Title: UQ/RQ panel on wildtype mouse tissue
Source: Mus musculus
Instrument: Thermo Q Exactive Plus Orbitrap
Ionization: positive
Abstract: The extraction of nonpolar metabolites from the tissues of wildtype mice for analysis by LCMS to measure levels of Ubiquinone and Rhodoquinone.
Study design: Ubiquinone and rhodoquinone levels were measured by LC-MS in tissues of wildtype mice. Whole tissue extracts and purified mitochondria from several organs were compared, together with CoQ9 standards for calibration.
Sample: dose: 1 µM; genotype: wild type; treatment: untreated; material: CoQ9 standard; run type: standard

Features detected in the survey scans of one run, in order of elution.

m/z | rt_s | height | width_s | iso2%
791.561 | 516 | 1.7e4 | 2 | -
950.683 | 516 | 2.8e4 | 11 | -
783.602 | 516 | 2.7e4 | 2 | -
673.487 | 516 | 2.7e4 | 4 | -
880.655 | 516 | 2.3e4 | 2 | -
954.738 | 516 | 2.2e4 | 3 | -
648.478 | 516 | 1.8e4 | 1 | -
653.470 | 516 | 1.7e4 | 5 | -
747.549 | 516 | 1.6e4 | 2 | -
767.531 | 516 | 1.6e4 | 2 | -
928.701 | 516 | 2.3e4 | 2 | -
902.722 | 516 | 2.0e4 | 2 | -
767.546 | 516 | 1.7e4 | 5 | -
888.768 | 516 | 3.2e4 | 2 | -
809.586 | 516 | 2.7e4 | 3 | -
703.418 | 516 | 2.7e4 | 2 | -
842.700 | 516 | 2.6e4 | 3 | -
774.578 | 516 | 2.4e4 | 20 | -
965.726 | 516 | 2.4e4 | 2 | -
825.578 | 516 | 2.2e4 | 1 | -
877.734 | 516 | 2.2e4 | 1 | -
961.712 | 516 | 2.1e4 | 2 | -
959.719 | 516 | 2.1e4 | 1 | -
729.408 | 516 | 1.9e4 | 2 | -
853.590 | 516 | 1.8e4 | 1 | -
687.434 | 516 | 1.7e4 | 3 | -
968.721 | 516 | 1.7e4 | 7 | -
772.581 | 516 | 1.5e4 | 1 | -
631.567 | 517 | 1.5e4 | 2 | -
770.607 | 517 | 1.9e4 | 2 | -
659.517 | 517 | 1.6e4 | 1 | -
855.638 | 517 | 3.0e4 | 2 | -
819.593 | 517 | 2.5e4 | 2 | -
967.704 | 517 | 2.4e4 | 3 | -
950.695 | 517 | 2.1e4 | 1 | -
859.670 | 517 | 2.0e4 | 1 | -
682.485 | 517 | 1.7e4 | 1 | -
631.480 | 517 | 1.5e4 | 5 | -
842.705 | 518 | 2.3e4 | 1 | -
853.630 | 518 | 2.1e4 | 1 | -
